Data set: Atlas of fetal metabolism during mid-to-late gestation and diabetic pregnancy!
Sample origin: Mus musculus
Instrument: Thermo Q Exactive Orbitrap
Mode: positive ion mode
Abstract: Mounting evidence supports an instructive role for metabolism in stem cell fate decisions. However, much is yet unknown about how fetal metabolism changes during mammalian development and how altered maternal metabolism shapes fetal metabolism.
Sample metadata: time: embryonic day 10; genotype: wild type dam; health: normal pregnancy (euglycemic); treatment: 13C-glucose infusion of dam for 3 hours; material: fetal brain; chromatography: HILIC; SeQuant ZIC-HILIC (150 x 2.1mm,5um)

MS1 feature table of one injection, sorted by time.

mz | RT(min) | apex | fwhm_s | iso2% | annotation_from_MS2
579.5438 | 1.64 | 4.1e5 | 14 | - |
380.3356 | 1.64 | 3.9e5 | 22 | - |
362.2889 | 1.64 | 3.6e5 | 17 | - |
357.2987 | 1.64 | 3.6e5 | 22 | - |
302.2312 | 1.64 | 3.5e5 | 20 | - |
339.3436 | 1.64 | 3.4e5 | 28 | - |
404.2054 | 1.68 | 3.2e7 | 25 | 4 | C22H30NO6+
256.2625 | 1.68 | 2.8e7 | 31 | 1 |
316.3197 | 1.68 | 1.3e7 | 28 | - | C19H42NO2+
296.2572 | 1.68 | 1.0e7 | 25 | - |
387.1786 | 1.68 | 9.1e6 | 22 | 4 |
278.2470 | 1.68 | 8.7e6 | 25 | - |
316.2834 | 1.68 | 5.7e6 | 22 | - |
294.2416 | 1.68 | 4.5e6 | 22 | - |
282.2260 | 1.68 | 4.0e6 | 25 | - |
387.1915 | 1.68 | 3.0e6 | 25 | 14 |
509.5022 | 1.68 | 2.2e6 | 22 | - |
282.2476 | 1.68 | 1.4e6 | 28 | - |
282.3127 | 1.68 | 1.4e6 | 17 | - |
280.2121 | 1.68 | 1.1e6 | 28 | 61 |
668.4635 | 1.68 | 1.1e6 | 22 | - |
403.1738 | 1.68 | 1.1e6 | 22 | - |
282.3416 | 1.68 | 8.9e5 | 28 | - |
247.2411 | 1.68 | 8.8e5 | 31 | - |
358.3665 | 1.68 | 8.1e5 | 28 | - |
384.2943 | 1.68 | 7.4e5 | 20 | - |
324.2367 | 1.68 | 7.3e5 | 14 | - |
198.1846 | 1.68 | 7.2e5 | 31 | - |
280.3176 | 1.68 | 6.1e5 | 20 | - |
272.1847 | 1.68 | 5.8e5 | 17 | - |
295.2731 | 1.68 | 4.8e5 | 25 | - |
269.2102 | 1.68 | 4.7e5 | 20 | - |
563.4634 | 1.68 | 4.4e5 | 22 | - |
280.2330 | 1.68 | 4.4e5 | 20 | - |
764.5940 | 1.68 | 4.4e5 | 28 | - |
422.3460 | 1.68 | 4.3e5 | 25 | - |
442.3360 | 1.68 | 4.1e5 | 22 | - |
718.5711 | 1.68 | 3.8e5 | 28 | - |
301.3201 | 1.68 | 3.6e5 | 36 | - |
679.5074 | 1.68 | 3.4e5 | 31 | - |
